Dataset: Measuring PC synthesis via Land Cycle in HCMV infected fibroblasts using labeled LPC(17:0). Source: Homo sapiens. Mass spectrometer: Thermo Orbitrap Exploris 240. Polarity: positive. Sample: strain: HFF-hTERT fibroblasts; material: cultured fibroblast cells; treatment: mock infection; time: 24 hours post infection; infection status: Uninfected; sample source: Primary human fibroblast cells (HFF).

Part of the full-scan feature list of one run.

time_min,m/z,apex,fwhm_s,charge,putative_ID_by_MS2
7.38,369.2999,4.1e6,6,1,
7.38,643.5697,3.8e6,6,-,
7.38,1468.1310,3.7e6,4,1,
7.38,770.5101,3.0e6,5,1,
7.38,794.5682,2.5e6,7,-,
7.38,628.5510,2.3e6,5,1,
7.38,1492.1325,1.3e6,9,-,
7.38,821.5881,1.2e6,10,-,
7.38,614.5351,1.0e6,11,-,
7.38,1506.1494,1.0e6,6,1,
7.39,734.5691,5.6e8,6,1,
7.39,748.5276,3.7e7,5,1,
7.39,834.6005,2.0e7,9,1,PC 40:6; C48H84NO8P [M+H]+
7.39,756.5516,1.2e7,6,1,
7.39,1482.0866,3.0e6,4,1,
7.39,1518.1451,2.4e6,8,1,
7.39,858.6009,1.7e6,9,1,
7.40,757.6210,3.5e6,6,1,C43H86N2O6P+
7.40,816.5741,2.4e6,18,-,PS 38:2; C44H82NO10P [M+H]+
7.40,700.5279,1.9e6,10,-,C39H74NO7P [M+H]+
7.41,718.5745,2.6e7,7,1,
7.41,1473.0485,1.2e6,2,-,
7.42,639.6398,3.5e6,3,1,
7.42,704.5581,2.6e6,6,1,
7.42,1458.0898,2.3e6,3,1,
7.42,560.5009,1.9e6,5,-,
7.42,738.5815,1.8e6,7,-,
7.42,934.6384,1.6e6,5,1,
7.42,721.6446,1.4e6,7,-,
7.42,1098.0143,1.3e6,2,1,
7.43,520.5086,4.1e7,4,1,C34H66NO2+
7.43,538.5192,1.7e7,4,1,Cer 34:1;O2; C34H67NO3 [M+H]+
7.43,746.5098,3.5e6,6,1,
7.43,1508.0981,3.0e6,6,1,
7.43,502.4980,1.9e6,4,1,
7.43,1568.1627,1.2e6,4,1,
7.43,1448.0476,1.1e6,4,1,
7.44,724.5276,6.3e7,5,1,
7.44,766.5743,1.0e7,8,1,
7.44,1544.1604,5.2e6,5,1,
7.44,1076.0320,1.7e6,3,-,
7.44,1320.0790,1.7e6,3,1,
7.44,1298.0976,1.3e6,3,-,
7.44,1493.1346,1.0e6,5,-,
7.45,1484.1048,8.9e6,5,1,
7.45,1494.1463,7.6e6,5,1,
7.45,733.6208,5.5e6,7,-,C41H85N2O6P [M+H]+
7.45,742.5736,2.7e6,10,1,
7.45,1132.7712,2.1e6,6,1,
7.45,1532.1630,1.5e6,5,1,
7.45,1442.0589,1.4e6,4,1,
7.45,701.5306,1.4e6,9,-,
7.45,1551.1392,1.2e6,4,-,
7.46,706.5735,2.7e6,10,-,
7.46,822.6003,2.7e6,14,-,
7.46,1506.0843,1.5e6,5,-,
7.47,718.5379,5.5e7,5,1,
7.47,764.5967,6.1e6,9,-,
7.47,577.5187,2.6e6,5,1,C37H69O4+
7.48,1520.1623,3.9e7,5,1,
7.48,774.5428,1.4e7,5,1,
7.48,1478.1140,8.3e6,5,1,
7.48,1542.1462,1.5e6,10,-,
7.48,1437.0726,1.4e6,4,-,
7.48,820.6423,1.3e6,7,1,
7.48,1151.3646,1.2e6,4,-,
7.49,740.5201,2.8e6,7,1,C39H76NNaO8P+
7.49,1534.1175,2.5e6,6,1,
7.49,771.5756,2.0e6,7,2,
7.49,1500.0946,1.6e6,4,1,
7.50,760.5847,1.7e9,9,1,
7.50,663.4535,8.9e6,4,1,
7.50,823.6039,2.1e6,11,-,
7.50,763.6259,2.0e6,5,-,
7.50,783.6369,1.7e6,8,-,
7.50,798.5397,1.6e6,4,1,
7.50,680.4802,1.6e6,6,-,
7.50,707.5777,1.6e6,9,-,
7.50,804.6216,1.1e6,12,-,
7.50,850.5544,1.1e6,7,-,
7.51,744.5893,8.1e6,10,1,
7.51,769.5926,5.1e6,12,-,
7.51,1570.1768,2.2e6,10,1,
7.51,765.5763,1.4e6,2,-,
7.51,240.2686,1.3e6,2,-,
7.51,712.5280,1.3e6,4,-,
7.52,1510.1202,6.4e6,4,1,
7.52,1508.1612,1.3e6,4,-,
7.53,750.5432,4.6e7,6,1,C43H77NO7P+
7.53,748.5852,2.3e7,13,1,PC 33:0; C41H82NO8P [M+H]+
7.53,1265.8455,1.0e7,5,1,
7.53,772.5249,2.8e6,6,1,C43H76NNaO7P+
7.53,745.6201,1.2e6,9,-,
7.54,768.5890,9.7e6,10,-,PC O-36:4; C44H82NO7P [M+H]+
7.54,792.5897,6.1e6,15,1,
7.54,1337.8659,4.1e6,6,1,
7.54,1359.8491,2.7e6,4,1,
7.54,1287.8285,2.2e6,4,1,
7.54,565.5665,1.6e6,6,-,
7.54,1354.8940,1.6e6,3,1,
7.54,730.5736,1.6e6,9,-,
7.55,1504.1302,5.1e6,4,1,
7.55,818.6063,4.6e6,8,1,
7.56,1546.1778,1.1e7,6,1,
7.56,603.5347,1.7e6,6,1,C39H71O4+
7.56,1494.0865,1.3e6,6,1,
7.56,1120.7728,1.3e6,4,-,
7.56,1526.1160,1.1e6,5,1,
7.56,845.6748,1.1e6,5,-,
7.57,744.5538,7.5e7,6,1,
7.57,766.5363,4.4e6,7,1,
7.57,1536.1356,2.8e6,6,1,
7.57,1488.1008,2.7e6,4,1,
7.58,1291.8586,1.7e6,3,1,
7.58,1575.2038,1.5e6,4,-,
7.59,1530.1454,5.0e6,6,1,
7.59,1552.1282,1.9e6,7,1,
7.60,786.6004,8.6e8,9,1,C44H85NO8P+
7.60,834.6006,2.1e7,8,1,C48H85NO8P+
7.60,792.5538,1.5e7,5,1,
7.60,732.5896,3.8e6,10,1,C41H83NO7P+
7.60,1596.1930,1.7e6,7,1,
7.60,830.6395,1.5e6,9,-,
7.60,751.6017,1.1e6,5,-,
7.61,794.6051,2.1e7,9,1,
7.61,798.6005,1.1e7,18,1,
7.61,1572.1929,8.3e6,6,1,
7.61,540.5348,6.7e6,4,1,
7.61,1554.1455,4.5e6,5,1,
7.61,738.5428,3.1e6,10,-,C42H77NO7P+
7.61,1528.1302,2.3e6,5,1,
7.61,1512.1000,2.2e6,5,1,
7.61,1578.1456,2.0e6,7,1,
7.61,861.6195,1.6e6,17,-,
7.62,776.5598,4.6e6,5,1,C45H79NO7P+
7.62,1536.0977,2.8e6,4,-,
7.63,768.5538,6.7e7,5,1,
7.63,1538.1061,1.4e6,4,-,
7.65,790.5345,4.1e6,5,1,
7.65,627.5350,1.2e6,5,-,
7.65,1558.0944,1.1e6,5,1,
7.65,1576.1284,1.1e6,4,1,
7.67,739.5475,1.8e6,9,-,
7.68,810.6005,9.8e7,14,1,C46H85NO8P+
7.68,268.2998,5.7e6,4,1,
7.68,832.5828,2.8e6,9,-,
7.68,676.5275,1.5e6,7,1,C37H74NO7P [M+H]+
7.69,534.5243,1.7e6,3,1,Cer 35:1;O2; C35H69NO3 [M+H-H2O]+
7.71,833.5859,1.6e6,9,-,
7.71,816.5474,1.3e6,4,1,
7.72,718.5745,2.7e7,9,1,C40H80NO7P [M+H]+
7.72,794.5694,1.3e7,5,1,
7.72,809.6527,5.6e6,9,1,
7.72,1108.7715,5.3e6,4,1,
7.72,820.6208,3.3e6,10,1,PC O-40:6; C48H86NO7P [M+H]+
7.72,860.6168,3.1e6,16,-,
7.72,1130.7530,2.4e6,5,1,
7.72,842.5908,1.5e6,16,-,
7.74,726.5432,1.6e7,5,1,
7.74,764.6398,1.0e7,4,1,
7.74,537.5352,3.7e6,4,1,C34H69N2O2+
7.74,748.5259,2.0e6,5,1,
7.74,1512.1355,1.0e6,4,1,
7.75,774.6007,7.1e7,9,1,
7.75,836.6162,2.5e7,9,1,
7.75,610.1841,6.3e6,4,1,
7.75,824.6162,5.3e6,12,1,C47H87NO8P+
7.75,797.6526,2.9e6,6,1,C46H90N2O6P+
7.75,782.6050,1.3e6,13,1,
7.75,764.5589,1.3e6,7,1,
7.75,1488.1349,1.1e6,4,1,
7.76,702.5432,3.3e7,5,1,
7.76,724.5252,4.7e6,6,1,C39H76NO7P [M+Na]+
7.76,1404.0788,1.0e6,4,1,
7.77,758.6049,1.1e6,9,1,
7.78,720.5902,2.1e7,10,1,
7.78,1134.7869,1.6e7,5,1,
7.78,1156.7685,1.0e7,5,1,
7.78,698.6295,6.0e6,5,1,
7.78,1151.8133,1.2e6,5,1,
7.79,614.5353,1.0e7,6,1,
7.79,759.6374,1.0e7,7,1,C43H88N2O6P+
7.79,453.3938,1.7e6,5,1,C28H53O4+
7.79,684.6136,1.2e6,5,1,
7.79,619.4907,1.1e6,5,1,
7.83,720.5542,1.7e6,5,1,
7.86,812.6161,8.7e7,17,1,C46H86NO8P [M+H]+
7.86,746.6056,6.9e7,9,1,
7.86,785.6531,3.1e7,9,1,C45H89N2O6P [M+H]+
7.86,800.6162,2.5e7,9,1,C45H86NO8P [M+H]+
7.86,744.5902,2.1e7,10,1,
7.86,728.5590,1.5e7,5,1,
7.86,776.5591,1.3e7,4,1,C45H79NO7P+
7.86,750.5409,2.9e6,5,1,C41H78NNaO7P+
7.86,798.5410,2.5e6,5,1,
7.86,749.6149,1.8e6,8,1,
7.87,807.6351,1.9e6,8,1,C45H89N2NaO6P+
7.87,740.5586,1.7e6,6,1,C42H79NO7P+
7.87,844.6061,1.2e6,18,-,
7.89,591.4594,2.9e6,5,1,
7.90,774.5407,3.7e6,8,1,
7.91,752.5590,2.7e7,6,1,C43H79NO7P+
7.91,586.5041,2.6e7,5,1,
7.91,670.5980,1.3e7,6,1,
7.91,397.3313,6.9e6,5,1,C24H45O4+
7.91,425.3625,6.9e6,6,1,C26H49O4+
7.91,656.5825,2.5e6,6,1,
7.91,628.5507,1.6e6,6,1,
7.92,762.6006,8.6e7,7,1,C42H84NO8P [M+H]+
7.92,770.5696,3.3e7,5,1,
7.92,748.6123,8.8e6,9,-,
7.92,770.6053,8.8e6,12,1,
7.92,548.5399,5.7e6,4,1,C36H70NO2+
7.92,862.6319,3.9e6,12,1,PC 42:6; C50H88NO8P [M+H]+
7.92,1361.8645,3.8e6,4,1,
7.92,1339.8824,3.6e6,4,1,
7.92,792.5507,2.5e6,6,1,
7.92,1498.1190,2.2e6,4,1,
7.92,369.3000,1.9e6,7,1,C22H41O4+
7.92,1522.1146,1.4e6,4,1,
7.92,1356.9086,1.1e6,4,1,
7.93,796.6210,1.3e7,12,1,
7.93,1492.1296,3.5e6,5,1,
7.93,1516.1275,3.4e6,4,1,
7.93,566.5506,3.2e6,4,1,Cer 36:1;O2; C36H71NO3 [M+H]+
7.93,946.7186,2.1e6,4,1,
7.93,605.5501,2.0e6,5,1,
7.93,847.6897,1.3e6,5,1,
7.93,1538.1131,1.0e6,6,1,
7.94,746.5698,8.5e7,5,1,
7.94,768.5516,6.5e6,7,1,
7.94,1558.1731,1.6e6,5,1,
7.94,1514.1090,1.3e6,4,1,
7.94,1122.7867,1.2e6,5,1,
7.95,761.6512,1.4e6,6,-,
7.96,811.6685,6.0e7,7,1,C47H92N2O6P+
7.96,838.6319,1.7e7,12,1,
7.96,1534.1756,3.2e6,4,1,
7.96,888.6477,1.2e6,15,1,
7.96,732.5899,1.1e6,5,-,
7.97,772.6214,1.4e7,9,1,PC O-36:2; C44H86NO7P [M+H]+
7.97,796.5849,6.8e6,8,1,
7.97,1556.1592,1.3e6,5,1,
7.97,558.5092,1.2e6,4,1,
7.98,972.7341,5.9e6,5,1,Hex2Cer 42:2;O2; C54H101NO13 [M+H]+
7.98,716.5592,1.7e6,9,1,C40H78NO7P [M+H]+
7.99,994.7163,2.5e6,5,1,
7.99,800.5577,1.1e6,6,1,
7.99,662.6079,1.0e6,5,1,
8.00,778.5745,6.4e6,5,1,
8.01,788.6161,5.4e8,9,1,PC 36:1; C44H86NO8P [M+H]+
8.01,810.5985,2.3e7,10,1,C44H86NNaO8P+
8.01,1576.2255,3.3e6,5,1,
8.01,734.6050,1.4e6,12,-,C41H84NO7P [M+H]+
8.01,811.1008,1.4e6,7,1,
8.02,772.5851,7.2e6,10,1,C43H83NO8P+
8.02,833.6504,3.2e6,10,1,C47H91N2NaO6P+
8.02,777.6194,1.6e6,8,-,
8.03,826.5746,1.1e6,9,-,
8.04,773.6536,1.8e6,7,1,C44H90N2O6P+
8.04,878.5851,1.6e6,9,1,
8.07,794.5671,1.8e6,9,-,
8.07,760.6193,1.2e6,16,-,C43H87NO7P+
8.09,799.6685,1.9e7,9,1,C46H92N2O6P+
8.09,584.5248,2.4e6,6,1,DG 32:1; C35H66O5 [M+NH4]+
8.09,821.6511,1.7e6,9,1,C46H91N2O6P [M+Na]+
8.09,668.6188,1.6e6,6,1,
8.10,754.5746,6.9e6,6,1,C43H80NO7P [M+H]+
8.10,776.5574,2.1e6,5,1,
8.10,589.4803,1.2e6,6,1,
8.12,814.6317,5.8e7,12,1,
8.12,826.6319,3.5e6,18,1,C47H89NO8P+
8.12,812.5446,1.0e6,17,-,
8.13,684.2029,2.1e6,7,1,
8.16,1136.8025,1.2e7,4,1,
8.16,1158.7843,9.2e6,5,1,
8.17,838.6850,1.2e6,8,-,
8.20,780.5905,2.3e6,10,1,
8.20,1184.7995,1.2e6,4,-,
8.21,663.4536,5.3e7,4,1,
8.21,764.5743,2.8e7,4,1,
8.21,680.4802,1.2e7,4,1,
8.21,750.5587,8.8e6,4,1,
8.21,685.4355,3.3e6,4,1,
8.21,722.5274,3.0e6,4,1,
8.21,864.6477,2.8e6,14,1,PC 42:5; C50H90NO8P [M+H]+
8.21,610.5405,1.7e6,7,1,
8.21,822.6347,1.7e6,22,-,
8.21,1162.8184,1.5e6,4,1,
8.21,736.5431,1.3e6,4,1,
8.21,707.4910,1.1e6,4,1,
8.22,730.5746,8.9e6,5,1,C41H81NO7P+
8.22,825.6845,1.9e6,9,1,
8.22,1342.9265,1.4e6,3,1,
8.22,694.6343,1.3e6,6,1,
8.23,565.5666,4.0e6,5,1,
8.23,784.6661,3.9e6,4,1,HexCer 40:1;O2; C46H89NO8 [M+H]+
8.23,806.6480,3.2e6,4,1,
8.26,820.5827,1.2e6,6,1,C45H84NNaO8P+
8.27,809.6507,4.6e6,7,1,
8.29,787.6689,6.4e7,6,1,
8.29,810.6821,1.4e7,4,1,
8.29,840.6475,1.2e7,12,1,
8.29,802.6321,7.3e6,9,1,C45H88NO8P [M+H]+
8.29,798.6010,7.3e6,5,1,
8.29,832.6632,6.3e6,5,1,
8.29,748.6215,6.3e6,7,1,
8.29,798.6367,4.2e6,13,1,C46H88NO7P [M+H]+
8.29,911.8026,2.1e6,4,1,
8.29,756.5899,2.0e6,9,1,C43H83NO7P+
8.29,792.6713,1.8e6,4,1,
8.29,839.6789,1.7e6,6,-,
8.29,890.6639,1.6e6,10,1,PC 44:6; C52H92NO8P [M+H]+
8.29,829.6511,1.4e6,10,1,
8.29,802.6833,1.3e6,6,1,
8.29,852.6470,1.2e6,14,1,
8.30,813.6842,2.8e8,7,1,SM 42:2;O2; C47H93N2O6P [M+H]+
8.32,836.1684,1.6e6,7,1,
8.33,835.6661,2.4e7,8,1,C47H93N2NaO6P+
8.33,903.6535,1.6e6,11,1,
8.34,828.6473,2.2e6,11,-,C47H91NO8P+
8.36,774.6010,2.4e6,7,1,
8.37,974.7499,4.8e6,4,1,Hex2Cer 42:1;O2; C54H103NO13 [M+H]+
8.37,996.7315,3.4e6,4,1,
8.38,775.6407,1.6e6,12,1,
8.40,614.5354,1.7e7,5,1,C36H68O6 [M+NH4]+
8.40,425.3626,3.4e6,6,1,C26H49O4+
8.40,656.5825,1.6e6,5,-,
8.41,619.4907,3.6e6,5,1,
8.42,698.6294,1.3e7,5,1,
8.42,453.3938,2.7e6,6,1,C28H53O4+
8.42,684.6138,2.6e6,6,1,
8.42,397.3313,2.0e6,9,-,C24H45O4+
8.42,576.5714,1.1e6,4,1,
8.43,866.6632,3.4e6,13,1,
8.43,774.6369,3.0e6,12,-,PC O-36:1; C44H88NO7P [M+H]+
8.44,642.5661,6.2e6,6,1,C38H76NO6+
8.44,726.6608,4.7e6,6,1,
8.44,839.7008,4.1e6,9,1,SM 44:3;O2; C49H95N2O6P [M+H]+
8.44,800.6165,2.5e6,7,1,C45H87NO8P+
8.44,790.6874,1.3e6,8,-,
8.47,586.5404,2.5e6,5,1,DG 32:0; C35H68O5 [M+NH4]+
8.47,591.4959,2.1e6,4,1,
8.47,551.5033,1.7e6,6,1,C35H67O4+
8.47,647.5222,1.1e6,6,1,
8.48,670.6344,2.1e6,5,1,
8.49,816.6479,8.3e6,11,1,C46H90NO8P [M+H]+
8.49,602.5871,2.2e6,8,1,C40H76NO2+
8.49,620.5977,1.9e6,8,1,
8.53,662.6083,1.7e6,6,1,C42H80NO4+
8.54,758.2221,1.4e6,5,1,
8.55,801.6845,6.3e6,8,1,
8.55,782.6062,1.6e6,7,1,C45H85NO7P+
8.55,817.7042,1.5e6,8,-,
8.56,827.7002,3.8e6,9,1,
8.56,824.6518,1.2e6,27,1,PC O-40:4; C48H90NO7P [M+H]+
8.57,612.5563,6.5e6,4,1,DG 34:1; C37H70O5 [M+NH4]+
8.57,696.6503,4.7e6,5,1,
8.57,617.5116,4.0e6,4,1,
8.57,577.5190,2.3e6,5,1,C37H69O4+
8.58,842.6634,4.3e6,14,1,
8.60,646.6134,6.1e6,5,1,C42H79NO3 [M+H]+
8.60,628.6027,5.0e6,5,1,C42H78NO2+
8.60,668.5956,2.5e6,5,1,
8.60,747.7341,2.3e6,4,1,
8.65,758.6060,1.0e6,7,1,
8.67,812.6978,8.8e6,4,1,HexCer 42:1;O2; C48H93NO8 [M+H]+
8.67,834.6794,7.9e6,4,1,
8.67,913.8179,1.3e6,4,1,
8.67,794.6868,1.2e6,4,1,C48H93NO8 [M+H-H2O]+
8.69,638.5720,2.3e6,6,1,DG 36:2; C39H72O5 [M+NH4]+
8.69,722.6661,1.6e6,6,1,
8.69,643.5274,1.2e6,6,1,
8.71,616.6027,2.5e6,4,1,C41H78NO2+
8.71,634.6134,2.1e6,4,1,Cer 41:2;O2; C41H79NO3 [M+H]+
8.71,520.5088,1.5e6,4,1,C34H66NO2+
8.72,593.5981,1.2e6,4,1,
8.72,730.6136,1.2e6,4,1,
8.74,868.6790,2.3e6,9,1,PC 42:3; C50H94NO8P [M+H]+
8.75,815.7001,5.0e7,8,1,
8.76,837.6820,6.2e6,9,1,
8.79,841.7161,4.7e6,11,1,SM 44:2;O2; C49H97N2O6P [M+H]+
8.86,723.7340,2.4e6,4,1,
8.87,604.6027,6.6e6,4,1,C40H78NO2+
8.87,622.6133,5.6e6,4,1,Cer 40:1;O2; C40H79NO3 [M+H]+
8.87,644.5951,2.6e6,4,1,
8.87,828.6479,1.2e6,6,1,
8.89,712.6451,1.7e6,6,1,
8.90,726.6607,7.5e6,6,1,
8.90,647.5221,2.0e6,5,1,
8.90,453.3938,1.1e6,6,1,C28H53O4+
8.91,642.5667,1.0e7,6,1,
8.91,832.2406,1.6e6,4,1,
8.92,648.6288,2.8e7,4,1,Cer 42:2;O2; C42H81NO3 [M+H]+
8.92,749.7496,8.1e6,5,1,
8.92,735.7339,1.7e6,4,1,
8.92,674.6255,1.2e6,4,1,
8.94,630.6181,2.5e7,4,1,C42H80NO2+
8.94,670.6117,1.0e7,5,1,
8.96,614.5715,2.4e6,5,1,
